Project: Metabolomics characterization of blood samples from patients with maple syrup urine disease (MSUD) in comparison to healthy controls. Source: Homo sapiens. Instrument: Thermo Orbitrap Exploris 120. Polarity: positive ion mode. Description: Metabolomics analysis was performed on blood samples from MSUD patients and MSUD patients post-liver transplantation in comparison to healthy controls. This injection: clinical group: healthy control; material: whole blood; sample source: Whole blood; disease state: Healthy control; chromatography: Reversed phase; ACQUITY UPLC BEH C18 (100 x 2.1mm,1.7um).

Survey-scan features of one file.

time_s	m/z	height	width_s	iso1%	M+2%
96	310.1397	5.5e5	1	-	-
96	405.1380	4.9e5	1	-	-
96	465.9204	4.6e5	1	-	-
96	608.9167	4.1e5	2	-	-
96	429.2341	4.0e5	1	-	-
96	123.0555	3.8e5	2	-	-
96	303.2278	3.6e5	1	-	-
96	548.1913	3.2e5	1	-	-
96	403.2187	3.1e5	2	-	-
96	116.0708	2.8e5	1	-	-
96	291.6388	1.7e6	1	-	-
96	520.1962	8.9e5	2	-	-
96	229.6578	8.3e5	1	-	-
96	276.6328	8.0e5	1	-	-
96	728.3833	7.3e5	1	114	-
96	256.1754	5.7e5	1	-	-
96	531.1394	5.3e5	1	-	-
96	304.1866	4.6e5	1	-	-
96	90.5259	1.3e6	6	-	-
96	478.1853	1.0e6	3	-	-
96	476.1699	1.0e6	2	-	-
96	250.1074	8.2e5	1	-	-
96	291.1229	7.9e5	2	-	-
96	487.1493	7.7e5	2	-	-
96	276.1806	5.1e5	1	-	-
96	206.0943	4.7e5	1	-	-
96	280.6122	3.6e5	1	-	-
96	289.2121	3.5e5	1	-	-
96	261.1445	1.6e6	1	-	-
96	408.1793	1.1e6	4	-	-
96	582.6331	1.0e6	1	59	-
96	582.8003	9.8e5	2	-	-
96	698.9589	9.4e5	1	-	-
96	159.0917	9.1e5	1	-	-
96	146.0601	7.6e5	1	-	-
96	414.1887	7.0e5	1	-	-
96	477.2707	6.9e5	1	-	-
96	300.2016	6.9e5	1	-	-
96	558.2019	5.7e5	1	-	-
96	589.7164	5.6e5	2	-	-
96	244.1544	5.5e5	2	-	-
96	207.1129	5.3e5	1	-	-
96	511.1907	5.2e5	2	-	-
96	318.1659	5.1e5	1	-	-
96	387.1553	4.7e5	1	-	-
96	275.6250	4.3e5	1	-	-
96	582.4660	4.3e5	2	-	-
96	346.0092	4.1e5	2	-	-
96	466.1849	4.0e5	2	-	-
96	705.3911	3.4e5	2	-	-
96	532.1962	3.4e5	2	-	-
96	655.2104	3.0e5	2	-	-
96	635.9237	2.5e5	1	-	-
97	869.6985	1.6e6	1	-	-
97	660.2110	1.5e6	1	-	-
97	506.1805	1.4e6	1	-	-
97	545.5541	1.4e6	2	38	-
97	869.4480	1.3e6	2	72	-
97	263.1389	1.2e6	3	-	-
97	772.8708	1.1e6	2	-	-
97	490.1855	1.1e6	5	-	-
97	779.1554	1.1e6	2	76	-
97	612.7668	1.0e6	1	-	-
97	765.0788	1.0e6	1	93	-
97	705.0560	9.0e5	1	-	-
97	612.6950	8.4e5	1	-	-
97	378.1509	7.9e5	2	-	-
97	869.1968	6.9e5	1	-	-
97	654.3649	6.8e5	1	-	-
97	855.0447	6.4e5	2	-	-
97	855.3325	6.2e5	1	-	-
97	654.6159	5.8e5	1	-	-
97	344.2278	5.8e5	1	-	-
97	777.9732	5.6e5	2	-	-
97	855.4725	5.2e5	2	-	-
97	406.1643	4.7e5	2	-	-
97	457.1798	4.6e5	3	-	-
97	414.1519	4.6e5	2	-	-
97	654.4908	4.6e5	2	-	-
97	709.8913	4.4e5	1	-	-
97	290.1112	4.3e5	2	-	-
97	332.2174	4.0e5	1	-	-
97	635.6378	3.9e5	1	-	-
97	512.1988	3.9e5	3	-	-
97	245.1860	1.7e6	4	-	-
97	772.5363	1.6e6	1	-	-
97	545.8049	1.5e6	1	-	-
97	857.9723	1.4e6	1	-	-
97	952.1884	1.2e6	1	51	-
97	748.4155	1.1e6	2	-	-
97	748.2911	1.1e6	1	-	-
97	545.3039	1.1e6	2	-	-
97	699.0148	1.1e6	1	129	-
97	748.5403	9.6e5	2	-	-
97	772.3693	9.2e5	2	134	-
97	855.1887	9.1e5	1	-	-
97	612.6241	9.0e5	2	-	-
97	612.9098	8.2e5	1	-	-
97	660.2881	7.5e5	1	-	-
97	927.0429	7.3e5	2	-	-
